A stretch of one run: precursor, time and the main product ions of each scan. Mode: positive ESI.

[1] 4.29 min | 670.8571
strong (>30%): 445.206
medium (5-30%): 634.333 623.034 622.033 446.213 333.082 300.194 270.121 201.127
weak (<5%): 217.137 163.059

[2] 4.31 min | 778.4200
strong (>30%): 778.417 421.175 292.130 181.099 136.076
medium (5-30%): 770.433 769.437 730.378 720.892 573.315 568.839 568.336 445.209 404.147 293.138 275.104 264.137 258.112 240.100 197.128 169.135 137.078

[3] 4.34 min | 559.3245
strong (>30%): 333.063
medium (5-30%): 335.066 334.070 247.100 245.133 244.133 217.137 185.164 184.075 147.077 136.079
weak (<5%): 385.050 120.079 86.093 70.066

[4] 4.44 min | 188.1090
strong (>30%): 145.090
medium (5-30%): 173.085 146.094 144.082

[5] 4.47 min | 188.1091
strong (>30%): 145.090
medium (5-30%): 173.085 146.093 144.083

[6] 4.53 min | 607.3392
strong (>30%): 230.115
medium (5-30%): 607.331 594.331 399.209 365.221 338.231 337.228 285.079 261.127 252.135 245.130 240.171 231.116 217.136 213.164 213.086 185.169 183.152 155.084 136.076 133.064 70.068

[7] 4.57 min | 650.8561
strong (>30%): 230.116 201.125
medium (5-30%): 609.341 594.331 399.202 365.223 338.231 337.224 300.195 252.137 245.133 231.119 213.089 202.129 183.150 173.130 155.084 133.061
weak (<5%): 581.348 463.258 301.195 217.135

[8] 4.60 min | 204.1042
strong (>30%): 189.080 161.086
medium (5-30%): 204.105 162.089 160.079 132.081
weak (<5%): 190.084

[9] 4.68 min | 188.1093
strong (>30%): 145.090
medium (5-30%): 173.085 146.093 144.083

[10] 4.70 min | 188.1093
strong (>30%): 145.090
medium (5-30%): 173.086 146.093 144.082

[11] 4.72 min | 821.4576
strong (>30%): 737.411 736.906 736.407 355.166 226.121
medium (5-30%): 821.459 737.912 728.394 727.899 662.406 567.322 525.273 454.238 426.238 375.115 356.167 322.194 258.112 247.100 227.126 198.127 143.120

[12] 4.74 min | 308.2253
strong (>30%): 308.226 290.216
medium (5-30%): 291.213 290.162 262.217 179.136 137.062 136.078 123.070 122.060
weak (<5%): 192.140

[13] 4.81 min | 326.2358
strong (>30%): 326.237 211.099
medium (5-30%): 269.167 254.140 212.102
weak (<5%): 167.073

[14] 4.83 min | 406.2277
strong (>30%): 152.073 134.061
medium (5-30%): 181.073 153.076 135.067 124.076

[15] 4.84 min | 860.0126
strong (>30%): 860.013 851.007 850.507 731.461 730.961 615.879 441.313 437.210 258.111 240.101 231.173 230.117 197.131 169.135
medium (5-30%): 731.964 567.322 559.334 409.214 338.139 310.217 212.105 211.147

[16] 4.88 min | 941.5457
strong (>30%): 941.546 421.177 292.133
medium (5-30%): 883.006 882.503 826.462 825.961 731.462 730.960 730.384 617.302 615.879 441.313 422.180 293.136 275.107 231.174 211.147 197.131 181.100 169.135 136.077

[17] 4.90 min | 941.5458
strong (>30%): 941.546 441.313 421.178 292.133 181.100 136.077
medium (5-30%): 883.006 882.506 826.465 825.963 731.463 730.961 730.385 617.299 615.879 422.180 293.136 275.106 231.174 211.147 197.130 169.136

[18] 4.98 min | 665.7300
strong (>30%): 622.034
medium (5-30%): 623.036 535.275 534.256 421.177 405.218 292.134 277.158 258.110 250.167 249.164 231.174 211.148 197.132 183.152 136.078 118.090 101.073 86.097
weak (<5%): 184.076 181.100 169.135

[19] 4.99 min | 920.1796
strong (>30%): 653.371 583.330 491.222 453.251 340.166 265.125 166.056
medium (5-30%): 908.495 654.376 638.354 636.350 635.350 584.337 492.225 455.269 454.252 425.258 342.185 326.176 296.200 227.105 226.122

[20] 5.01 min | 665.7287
strong (>30%): 622.035
medium (5-30%): 623.039 199.185 136.078 133.089
weak (<5%): 540.010 183.150 146.100

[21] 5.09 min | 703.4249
strong (>30%): 647.349 421.179 292.134 258.113 231.174 227.179 199.184 183.152 181.100 169.136 136.078 86.098
medium (5-30%): 648.352 534.265 518.303 407.273 405.220 390.245 211.148 197.133 118.089 70.067

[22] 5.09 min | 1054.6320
strong (>30%): 1054.633 647.348
medium (5-30%): 996.094 995.591 956.557 939.549 939.046 843.472 730.961 648.351 619.354 534.264 518.304 441.314 421.179 390.245 292.133 258.113 227.179 211.147 199.184 136.078

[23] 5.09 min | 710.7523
strong (>30%): 292.134 231.173 227.178 199.184 181.100 136.077 86.098
medium (5-30%): 647.350 534.250 421.177 390.242 293.136 258.114 249.164 230.115 211.150 200.187 184.076 183.152 169.136 118.088 70.068

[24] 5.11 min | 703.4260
strong (>30%): 647.347 421.177 292.133 258.113 231.174 227.179 199.184 181.099 136.078 86.099
medium (5-30%): 683.412 648.355 518.303 405.220 390.243 228.182 211.147 197.131 183.153 169.136 118.087 70.067

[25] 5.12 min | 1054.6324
strong (>30%): 1054.632 647.349 441.315 421.178 292.133 227.179
medium (5-30%): 956.558 939.549 939.044 843.472 648.351 619.356 534.263 518.305 407.271 405.221 390.243 258.112 231.175 211.147 199.184 136.078

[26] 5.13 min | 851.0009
strong (>30%): 550.295 441.314 437.210 409.214 338.139 231.174 169.136
medium (5-30%): 736.418 735.919 679.378 631.347 630.849 607.316 551.298 442.317 438.213 410.218 324.232 211.147 197.133 183.152 86.098

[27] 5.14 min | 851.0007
strong (>30%): 550.295 441.314 437.210 409.214 338.140 231.174 211.148 169.136
medium (5-30%): 736.421 711.405 679.377 630.849 615.882 607.317 551.299 438.213 410.217 339.143 324.232 197.132 183.153 86.098

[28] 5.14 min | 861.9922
strong (>30%): 861.993
medium (5-30%): 607.317 550.293 441.314 438.209 437.211 409.214 338.140 231.173 211.148 183.153 169.136
weak (<5%): 812.461 792.955 792.460 735.918 631.346 630.847 442.319 410.220 324.235 86.099

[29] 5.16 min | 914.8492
strong (>30%): 653.369 584.334 583.331 475.228 455.270 453.253 340.165 326.176 227.107
medium (5-30%): 908.498 809.433 654.373 639.360 638.359 635.361 545.806 476.232 454.251 342.186 249.130 226.124 199.111

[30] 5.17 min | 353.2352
strong (>30%): 353.234
medium (5-30%): 351.232 351.177 161.098 111.046

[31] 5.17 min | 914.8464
strong (>30%): 654.376 653.369 638.358 583.330 475.227 455.270 453.254 340.166 326.175 227.106
medium (5-30%): 908.504 809.432 635.357 584.334 476.233 425.257 342.187 298.179 296.200 249.131 226.122 199.112

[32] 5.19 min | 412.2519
strong (>30%): 184.076
medium (5-30%): 412.252 229.183 185.079 125.002 104.109 86.098

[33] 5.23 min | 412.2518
strong (>30%): 184.076
medium (5-30%): 412.254 375.215 229.181 185.083 125.000 104.110 86.099
weak (<5%): 394.248 369.203

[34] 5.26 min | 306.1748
strong (>30%): 201.117
medium (5-30%): 216.142 202.122 188.110 186.093 173.086 172.078

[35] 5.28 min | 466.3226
strong (>30%): 413.294 412.290 337.257 319.246
medium (5-30%): 430.299 338.260 320.252 241.198 229.160 227.182 227.147 225.168 213.166 211.149 209.134 199.152 185.135 161.135 159.121 158.084 145.103 133.103

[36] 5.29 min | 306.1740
strong (>30%): 216.141 201.118
medium (5-30%): 217.145 202.122 188.111 186.094 173.085 172.078 136.078

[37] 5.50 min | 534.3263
strong (>30%): 184.076
medium (5-30%): 517.321 516.316 278.150 277.144 185.078 104.109
weak (<5%): 498.308

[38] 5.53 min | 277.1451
strong (>30%): 277.143 219.060 201.048
medium (5-30%): 220.063 105.073

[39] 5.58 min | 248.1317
strong (>30%): 204.068
medium (5-30%): 248.132 233.108 220.099 219.089 205.078 202.088 176.073
weak (<5%): 120.084

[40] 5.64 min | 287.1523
strong (>30%): 113.061
medium (5-30%): 202.060 201.057 135.046 115.057 114.063
weak (<5%): 173.063 143.050

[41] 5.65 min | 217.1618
strong (>30%): 119.088
medium (5-30%): 121.102 120.090 117.073 105.069 104.060 91.057

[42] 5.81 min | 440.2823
strong (>30%): 184.076
medium (5-30%): 440.284 257.214 185.078 125.001 104.109

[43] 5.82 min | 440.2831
strong (>30%): 184.076
medium (5-30%): 440.282 257.213 185.078 125.001 104.109 86.098

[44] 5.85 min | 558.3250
strong (>30%): 500.253 499.250 497.230
medium (5-30%): 558.323 542.332 501.264 498.243 455.221 437.209 375.254 373.237 335.265 184.074 146.984 104.109 86.098

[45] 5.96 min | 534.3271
strong (>30%): 184.076
medium (5-30%): 534.325 518.330 104.109
weak (<5%): 185.079 125.001

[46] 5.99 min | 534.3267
strong (>30%): 184.076
medium (5-30%): 534.329 520.334 518.331 185.083 125.000 104.108

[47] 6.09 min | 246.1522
strong (>30%): 202.125 174.094
medium (5-30%): 228.143 218.156 203.131 200.111 190.126 188.110 176.070 175.096 173.089 162.058 160.078 158.096 158.078 148.079 146.063 145.092
weak (<5%): 246.154 201.113 176.108 144.051

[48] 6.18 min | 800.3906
strong (>30%): 555.299 554.293 335.262
medium (5-30%): 800.392 764.370 603.319 602.313 585.305 584.305 556.299 537.288 536.285 476.285 336.265 294.078 220.041 188.094 152.073 140.072 122.062
weak (<5%): 350.150

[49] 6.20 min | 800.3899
strong (>30%): 555.297 554.295 335.263
medium (5-30%): 800.389 764.370 602.318 585.309 584.306 556.302 537.289 536.281 476.283 350.149 336.266 294.077 220.040 188.094 152.073 140.073 122.061
weak (<5%): 206.105 170.085

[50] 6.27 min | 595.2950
strong (>30%): 335.263
medium (5-30%): 336.266 335.078 261.224 261.042 173.023 155.012 98.987
weak (<5%): 133.101

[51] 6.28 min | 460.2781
strong (>30%): 135.083 119.087
medium (5-30%): 415.217 281.141 120.091 107.086

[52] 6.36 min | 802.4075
strong (>30%): 337.279
medium (5-30%): 556.312 338.282 250.051 220.040
weak (<5%): 557.312

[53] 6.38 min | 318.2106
strong (>30%): 194.084 177.057
medium (5-30%): 256.139 195.087 123.046 112.078 107.087
weak (<5%): 304.223 276.239 194.044 178.061 153.060 121.104

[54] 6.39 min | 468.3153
strong (>30%): 184.076
medium (5-30%): 468.315 285.247 185.079 125.002 104.109
weak (<5%): 450.304

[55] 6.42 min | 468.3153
strong (>30%): 184.076
medium (5-30%): 468.316 285.247 185.080 125.002 104.109
weak (<5%): 86.098

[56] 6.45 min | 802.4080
strong (>30%): 557.314 556.311 337.278
medium (5-30%): 802.407 766.388 604.331 587.326 586.322 558.318 539.304 538.300 478.300 338.282 294.078 220.040 188.095 170.084 152.073 140.073 122.062
weak (<5%): 784.396 605.336

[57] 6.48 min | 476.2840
strong (>30%): 336.267 335.263 306.284 184.075
medium (5-30%): 305.271 304.267 216.067 173.024 147.123 135.119 121.103 107.086 98.986 93.072
weak (<5%): 307.288 261.222 145.101 133.104 105.071 95.088 81.072

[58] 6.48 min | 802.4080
strong (>30%): 557.314 556.311 337.279
medium (5-30%): 802.408 604.332 586.322 558.316 538.300 338.282 294.077 220.040 188.095 152.073 140.073
weak (<5%): 766.385 539.305 478.298 122.062

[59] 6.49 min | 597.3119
strong (>30%): 481.242 337.278
medium (5-30%): 540.312 482.243 338.285 262.057 191.129 184.077 146.981 133.089 109.102 104.109 89.064
weak (<5%): 541.328 310.182 177.114

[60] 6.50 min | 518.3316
strong (>30%): 184.076
medium (5-30%): 518.331 185.080 125.002 104.109
weak (<5%): 500.320

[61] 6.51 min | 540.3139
strong (>30%): 481.239
medium (5-30%): 540.311 482.242 335.263 146.984 104.109
weak (<5%): 483.248 184.076

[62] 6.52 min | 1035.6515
strong (>30%): 518.332
medium (5-30%): 1035.655 540.313 519.335 500.322 184.076 104.109
weak (<5%): 520.335

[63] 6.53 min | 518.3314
strong (>30%): 184.076
medium (5-30%): 518.331 185.079 125.002 104.109

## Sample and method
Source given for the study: food metagenome
Acquired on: maXis
Method: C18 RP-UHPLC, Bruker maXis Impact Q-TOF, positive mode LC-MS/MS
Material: food and beverage
Extract: ethanol
Data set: Global Foodomics dataset 3500
Keywords: food
